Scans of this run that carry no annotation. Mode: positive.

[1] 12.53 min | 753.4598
| m/z | rel. int. |
|---|---|
| 211.0841 | 11 |
| 267.1315 | 100 |
| 269.0004 | 3 |
| 364.3333 | 6 |
| 389.3145 | 3 |
| 392.3859 | 6 |
| 393.3553 | 6 |
| 525.5168 | 3 |
| 531.3384 | 6 |
| 547.3234 | 2 |
| 632.2597 | 5 |
| 655.5164 | 5 |
| 669.1630 | 3 |
| 686.7476 | 2 |
| 693.4331 | 8 |
| 698.4679 | 2 |
| 707.7386 | 5 |
| 708.5323 | 4 |
| 721.4342 | 4 |
| 734.9196 | 3 |
| 735.6752 | 10 |
| 736.6499 | 25 |

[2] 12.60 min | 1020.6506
| m/z | rel. int. |
|---|---|
| 411.3951 | 33 |
| 505.3242 | 35 |
| 512.2619 | 25 |
| 531.3499 | 37 |
| 533.3171 | 27 |
| 542.4658 | 44 |
| 591.0194 | 41 |
| 664.4817 | 75 |
| 698.5488 | 34 |
| 720.4974 | 52 |
| 795.7284 | 36 |
| 803.7637 | 26 |
| 880.5304 | 53 |
| 915.2046 | 40 |
| 918.7878 | 53 |
| 933.5901 | 30 |
| 934.5472 | 43 |
| 944.6124 | 34 |
| 951.5310 | 28 |
| 1002.5957 | 100 |
| 1003.7045 | 75 |
| 1018.2015 | 32 |

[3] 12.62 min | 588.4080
| m/z | rel. int. |
|---|---|
| 195.2202 | 12 |
| 267.2511 | 10 |
| 373.3018 | 10 |
| 487.3491 | 42 |
| 488.2132 | 42 |
| 489.3642 | 27 |
| 490.2451 | 19 |
| 501.3375 | 14 |
| 509.2564 | 15 |
| 525.4738 | 11 |
| 527.2130 | 13 |
| 528.3973 | 25 |
| 529.6822 | 19 |
| 531.1736 | 42 |
| 532.2715 | 23 |
| 543.2899 | 100 |
| 544.1616 | 26 |
| 545.2375 | 28 |
| 546.2369 | 14 |
| 553.2711 | 15 |
| 570.3172 | 41 |
| 571.4207 | 87 |

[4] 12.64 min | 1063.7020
| m/z | rel. int. |
|---|---|
| 503.4356 | 17 |
| 531.4379 | 19 |
| 532.4094 | 21 |
| 707.4768 | 93 |
| 737.4932 | 14 |
| 742.3998 | 22 |
| 835.5417 | 21 |
| 859.6423 | 20 |
| 870.3033 | 23 |
| 900.5586 | 25 |
| 933.9584 | 32 |
| 952.7520 | 16 |
| 976.5618 | 25 |
| 977.6342 | 47 |
| 987.4999 | 19 |
| 1000.4813 | 17 |
| 1015.2330 | 26 |
| 1027.4120 | 25 |
| 1028.4668 | 21 |
| 1031.5675 | 17 |
| 1045.2733 | 46 |
| 1045.9764 | 100 |

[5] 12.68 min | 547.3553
| m/z | rel. int. |
|---|---|
| 105.1059 | 30 |
| 133.0855 | 42 |
| 148.0573 | 33 |
| 161.9609 | 35 |
| 177.0314 | 47 |
| 183.8960 | 31 |
| 203.1424 | 65 |
| 309.1600 | 33 |
| 394.7388 | 34 |
| 403.9125 | 36 |
| 405.3163 | 100 |
| 407.9225 | 31 |
| 489.2801 | 44 |
| 496.8199 | 33 |

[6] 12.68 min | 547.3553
| m/z | rel. int. |
|---|---|
| 362.2782 | 7 |
| 405.3566 | 5 |
| 484.4586 | 2 |
| 487.2727 | 19 |
| 488.3202 | 8 |
| 489.2489 | 4 |
| 491.2555 | 2 |
| 501.2998 | 7 |
| 502.2595 | 100 |
| 515.2809 | 3 |
| 529.4048 | 18 |
| 530.3552 | 31 |
| 538.4934 | 5 |

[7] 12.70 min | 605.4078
| m/z | rel. int. |
|---|---|
| 265.1679 | 5 |
| 361.3286 | 4 |
| 545.1555 | 2 |
| 546.4011 | 19 |
| 547.3480 | 100 |
| 549.1989 | 2 |
| 560.4211 | 7 |

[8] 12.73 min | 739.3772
| m/z | rel. int. |
|---|---|
| 278.3376 | 10 |
| 479.4460 | 19 |
| 531.3388 | 24 |
| 545.3350 | 21 |
| 554.4391 | 46 |
| 589.3599 | 11 |
| 597.4527 | 10 |
| 614.9352 | 10 |
| 618.3533 | 15 |
| 637.3711 | 14 |
| 641.5624 | 44 |
| 649.9149 | 16 |
| 652.4872 | 17 |
| 658.5776 | 12 |
| 665.6301 | 15 |
| 676.5129 | 14 |
| 679.4268 | 16 |
| 694.5375 | 10 |
| 695.7255 | 17 |
| 701.3010 | 10 |
| 703.2620 | 36 |
| 721.5297 | 100 |

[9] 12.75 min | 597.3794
| m/z | rel. int. |
|---|---|
| 299.1174 | 57 |
| 355.1804 | 40 |
| 397.4059 | 22 |
| 398.4081 | 23 |
| 412.4442 | 36 |
| 421.0948 | 28 |
| 426.4380 | 34 |
| 449.3001 | 65 |
| 454.4261 | 21 |
| 506.4631 | 27 |
| 509.4531 | 35 |
| 534.3401 | 55 |
| 536.8233 | 23 |
| 541.3613 | 58 |
| 542.2149 | 22 |
| 551.6735 | 46 |
| 552.3738 | 100 |
| 553.5648 | 21 |
| 567.8084 | 45 |
| 575.8984 | 43 |
| 579.3547 | 47 |
| 580.3145 | 84 |

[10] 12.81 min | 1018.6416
| m/z | rel. int. |
|---|---|
| 376.0010 | 17 |
| 531.4560 | 93 |
| 532.3214 | 87 |
| 643.1520 | 17 |
| 669.9210 | 20 |
| 797.0505 | 21 |
| 800.6207 | 34 |
| 856.6321 | 20 |
| 872.5039 | 21 |
| 876.5680 | 19 |
| 878.5680 | 63 |
| 879.2671 | 21 |
| 919.1519 | 23 |
| 930.3856 | 27 |
| 932.0704 | 52 |
| 933.6057 | 90 |
| 937.2700 | 35 |
| 956.5168 | 18 |
| 958.7889 | 30 |
| 980.4097 | 20 |
| 1000.4458 | 100 |
| 1001.5193 | 24 |

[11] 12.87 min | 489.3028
| m/z | rel. int. |
|---|---|
| 376.2059 | 4 |
| 377.1887 | 9 |
| 431.2287 | 2 |
| 432.2806 | 29 |
| 433.2546 | 100 |
| 434.1816 | 3 |
| 472.3360 | 17 |

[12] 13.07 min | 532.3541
| m/z | rel. int. |
|---|---|
| 319.1094 | 5 |
| 375.1719 | 100 |
| 431.2342 | 81 |
| 487.2967 | 27 |
| 532.3542 | 5 |

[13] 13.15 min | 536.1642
| m/z | rel. int. |
|---|---|
| 147.0655 | 5 |
| 149.0447 | 68 |
| 167.0550 | 14 |
| 221.0838 | 14 |
| 223.0633 | 9 |
| 225.0423 | 7 |
| 239.0948 | 5 |
| 281.0508 | 79 |
| 283.0307 | 2 |
| 299.0614 | 100 |
| 326.9653 | 10 |
| 341.0173 | 11 |
| 344.9758 | 37 |
| 355.0698 | 3 |
| 359.0279 | 13 |
| 415.0359 | 18 |

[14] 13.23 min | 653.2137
| m/z | rel. int. |
|---|---|
| 195.1301 | 15 |
| 313.2165 | 11 |
| 341.3899 | 33 |
| 342.3476 | 26 |
| 368.3053 | 11 |
| 468.4396 | 64 |
| 503.4669 | 14 |
| 517.3235 | 16 |
| 520.6019 | 11 |
| 541.2228 | 13 |
| 555.5529 | 21 |
| 559.3300 | 12 |
| 567.8829 | 15 |
| 569.0692 | 11 |
| 577.4388 | 15 |
| 579.4617 | 11 |
| 590.3199 | 22 |
| 593.3755 | 26 |
| 595.3683 | 11 |
| 597.3470 | 39 |
| 608.3924 | 25 |
| 635.3695 | 100 |

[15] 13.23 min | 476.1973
| m/z | rel. int. |
|---|---|
| 100.1120 | 17 |
| 124.9995 | 18 |
| 125.8423 | 10 |
| 132.1202 | 11 |
| 136.9997 | 45 |
| 149.0443 | 54 |
| 155.0100 | 80 |
| 156.0145 | 11 |
| 163.0158 | 21 |
| 180.1566 | 11 |
| 181.0269 | 11 |
| 221.0838 | 63 |
| 225.0423 | 49 |
| 239.0926 | 20 |
| 281.0506 | 14 |
| 295.1037 | 29 |
| 299.0595 | 24 |
| 315.7169 | 10 |
| 335.2576 | 22 |
| 340.2895 | 20 |
| 369.1200 | 12 |
| 417.2393 | 100 |

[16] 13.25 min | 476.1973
| m/z | rel. int. |
|---|---|
| 221.0299 | 8 |
| 295.1372 | 7 |
| 335.3327 | 4 |
| 339.6519 | 4 |
| 340.4149 | 9 |
| 369.1392 | 36 |
| 395.2755 | 2 |
| 413.3033 | 5 |
| 416.1822 | 3 |
| 417.3161 | 5 |
| 431.2858 | 7 |
| 443.2523 | 6 |
| 458.3382 | 28 |
| 459.1800 | 100 |

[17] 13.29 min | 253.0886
| m/z | rel. int. |
|---|---|
| 95.0735 | 4 |
| 99.1331 | 2 |
| 109.1282 | 4 |
| 127.1012 | 2 |
| 135.1518 | 6 |
| 141.1691 | 3 |
| 147.1717 | 2 |
| 149.1183 | 3 |
| 165.1757 | 5 |
| 168.9962 | 4 |
| 175.1390 | 3 |
| 179.2169 | 6 |
| 183.1836 | 3 |
| 191.1432 | 3 |
| 195.0371 | 27 |
| 195.8843 | 3 |
| 197.1873 | 11 |
| 210.9752 | 43 |
| 217.1587 | 14 |
| 221.2690 | 3 |
| 235.1595 | 100 |
| 236.1975 | 6 |

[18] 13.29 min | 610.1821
| m/z | rel. int. |
|---|---|
| 100.1123 | 3 |
| 147.0651 | 3 |
| 149.0446 | 47 |
| 167.0545 | 8 |
| 221.0838 | 57 |
| 222.0137 | 3 |
| 225.0425 | 6 |
| 239.0944 | 27 |
| 266.9987 | 17 |
| 268.9787 | 5 |
| 281.0509 | 37 |
| 285.0092 | 100 |
| 299.0612 | 44 |
| 326.9648 | 4 |
| 339.0394 | 4 |
| 344.9758 | 13 |
| 355.0691 | 98 |
| 400.9838 | 31 |
| 415.0347 | 6 |
| 418.9948 | 14 |
| 425.3252 | 3 |

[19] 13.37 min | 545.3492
| m/z | rel. int. |
|---|---|
| 225.2079 | 8 |
| 382.4396 | 8 |
| 386.2779 | 8 |
| 404.2938 | 8 |
| 418.4562 | 11 |
| 429.3394 | 14 |
| 433.2367 | 12 |
| 443.4216 | 10 |
| 464.3098 | 23 |
| 481.2254 | 10 |
| 485.4242 | 13 |
| 486.2681 | 11 |
| 487.3058 | 20 |
| 489.2328 | 13 |
| 499.4284 | 13 |
| 500.3515 | 28 |
| 501.6805 | 12 |
| 503.5226 | 9 |
| 518.3605 | 10 |
| 527.2800 | 100 |
| 536.7099 | 9 |
| 545.3516 | 18 |

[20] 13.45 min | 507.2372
| m/z | rel. int. |
|---|---|
| 99.0443 | 30 |
| 104.1075 | 54 |
| 114.9575 | 35 |
| 138.1685 | 31 |
| 141.0672 | 30 |
| 142.8646 | 34 |
| 155.0101 | 51 |
| 184.0726 | 84 |
| 195.0025 | 100 |
| 266.8527 | 35 |
| 267.7911 | 30 |
| 297.1231 | 87 |
| 372.0115 | 30 |

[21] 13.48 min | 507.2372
| m/z | rel. int. |
|---|---|
| 151.1417 | 7 |
| 195.0376 | 26 |
| 222.0975 | 9 |
| 251.1584 | 18 |
| 253.1311 | 9 |
| 262.1968 | 7 |
| 323.2384 | 7 |
| 378.2849 | 9 |
| 421.3892 | 48 |
| 434.4164 | 7 |
| 445.3723 | 35 |
| 447.2676 | 13 |
| 448.7271 | 7 |
| 450.4160 | 16 |
| 453.3239 | 77 |
| 454.6502 | 13 |
| 463.1921 | 100 |
| 463.8680 | 7 |
| 489.5288 | 18 |
| 490.4228 | 67 |
| 491.3682 | 29 |
| 498.9721 | 8 |

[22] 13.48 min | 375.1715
| m/z | rel. int. |
|---|---|
| 263.0466 | 51 |
| 319.1092 | 100 |
| 375.1719 | 51 |

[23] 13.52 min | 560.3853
| m/z | rel. int. |
|---|---|
| 169.1385 | 8 |
| 195.2440 | 8 |
| 281.1194 | 8 |
| 297.2609 | 13 |
| 343.3061 | 7 |
| 358.3215 | 7 |
| 403.4529 | 15 |
| 435.4544 | 9 |
| 455.2206 | 11 |
| 459.3784 | 19 |
| 479.4268 | 13 |
| 486.3638 | 9 |
| 487.4812 | 7 |
| 497.4531 | 25 |
| 501.4222 | 9 |
| 502.1597 | 7 |
| 515.2670 | 100 |
| 516.3882 | 14 |
| 518.4749 | 11 |
| 542.4088 | 41 |
| 543.4503 | 58 |
| 552.3015 | 11 |

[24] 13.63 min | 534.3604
| m/z | rel. int. |
|---|---|
| 431.2888 | 2 |
| 432.2229 | 9 |
| 433.2346 | 19 |
| 487.4624 | 2 |
| 488.3518 | 25 |
| 489.2732 | 100 |
| 489.9911 | 4 |

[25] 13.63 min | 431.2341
| m/z | rel. int. |
|---|---|
| 98.9842 | 97 |
| 149.0451 | 3 |
| 208.9528 | 20 |
| 210.9495 | 8 |
| 263.0465 | 15 |
| 319.1094 | 71 |
| 343.0151 | 7 |
| 359.0287 | 2 |
| 361.0247 | 8 |
| 375.1720 | 100 |

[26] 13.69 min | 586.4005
| m/z | rel. int. |
|---|---|
| 393.3043 | 3 |
| 405.3562 | 3 |
| 407.4251 | 3 |
| 431.2617 | 15 |
| 463.3847 | 3 |
| 469.2912 | 4 |
| 486.3659 | 4 |
| 487.3695 | 100 |
| 488.3381 | 7 |
| 498.3076 | 5 |
| 505.4029 | 5 |
| 511.3737 | 3 |
| 523.3976 | 17 |
| 526.3494 | 20 |
| 528.3804 | 3 |
| 540.4561 | 5 |
| 541.3470 | 10 |
| 543.0024 | 6 |
| 545.1800 | 7 |
| 550.2877 | 3 |
| 568.4376 | 20 |
| 569.4426 | 58 |

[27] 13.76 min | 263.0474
| m/z | rel. int. |
|---|---|
| 101.0290 | 6 |
| 109.1184 | 9 |
| 135.1182 | 12 |
| 143.1710 | 5 |
| 149.1529 | 13 |
| 151.1897 | 12 |
| 163.1672 | 7 |
| 165.0908 | 8 |
| 175.1232 | 8 |
| 179.1626 | 9 |
| 183.1796 | 16 |
| 203.2618 | 8 |
| 205.2478 | 7 |
| 207.1162 | 8 |
| 217.1492 | 15 |
| 221.1092 | 10 |
| 226.9340 | 4 |
| 231.1284 | 4 |
| 234.2102 | 5 |
| 235.0988 | 11 |
| 245.2696 | 100 |
| 246.2310 | 10 |

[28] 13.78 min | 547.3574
| m/z | rel. int. |
|---|---|
| 361.3366 | 2 |
| 362.2166 | 8 |
| 405.3419 | 4 |
| 431.2238 | 4 |
| 441.4258 | 3 |
| 445.2004 | 2 |
| 461.6512 | 2 |
| 469.1843 | 5 |
| 487.3576 | 32 |
| 488.3829 | 31 |
| 489.3375 | 5 |
| 491.2328 | 6 |
| 501.3408 | 8 |
| 502.2833 | 99 |
| 503.1042 | 3 |
| 505.1788 | 2 |
| 515.2451 | 6 |
| 528.2496 | 3 |
| 529.3489 | 69 |
| 530.3944 | 100 |
| 531.4024 | 3 |
| 538.1807 | 4 |

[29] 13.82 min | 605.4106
| m/z | rel. int. |
|---|---|
| 265.2459 | 10 |
| 267.2254 | 2 |
| 321.3266 | 2 |
| 531.6832 | 2 |
| 545.3182 | 9 |
| 546.3657 | 21 |
| 547.3584 | 100 |
| 548.2369 | 3 |
| 549.3109 | 9 |
| 550.3024 | 2 |
| 588.3998 | 2 |

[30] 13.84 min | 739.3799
| m/z | rel. int. |
|---|---|
| 234.2727 | 33 |
| 253.1560 | 41 |
| 297.3521 | 30 |
| 341.3482 | 24 |
| 443.8110 | 21 |
| 483.5480 | 27 |
| 531.2888 | 74 |
| 545.4319 | 32 |
| 546.2811 | 34 |
| 552.8173 | 37 |
| 554.4761 | 56 |
| 596.0198 | 21 |
| 597.6001 | 24 |
| 612.0605 | 31 |
| 641.5344 | 100 |
| 652.3713 | 23 |
| 665.5697 | 23 |
| 679.3136 | 80 |
| 695.3118 | 88 |
| 703.3069 | 41 |
| 721.4764 | 84 |
| 722.2744 | 44 |

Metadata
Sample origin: Mus musculus
MS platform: LTQ Orbitrap Velos Pro
Preparation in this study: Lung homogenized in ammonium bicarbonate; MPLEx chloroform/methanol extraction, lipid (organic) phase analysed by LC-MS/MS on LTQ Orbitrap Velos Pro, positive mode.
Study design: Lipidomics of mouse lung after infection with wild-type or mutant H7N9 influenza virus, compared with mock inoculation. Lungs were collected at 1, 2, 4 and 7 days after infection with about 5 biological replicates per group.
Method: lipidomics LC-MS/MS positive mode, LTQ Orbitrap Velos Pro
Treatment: mock inoculation (PBS)
Material: lung
Time: 7 days
Data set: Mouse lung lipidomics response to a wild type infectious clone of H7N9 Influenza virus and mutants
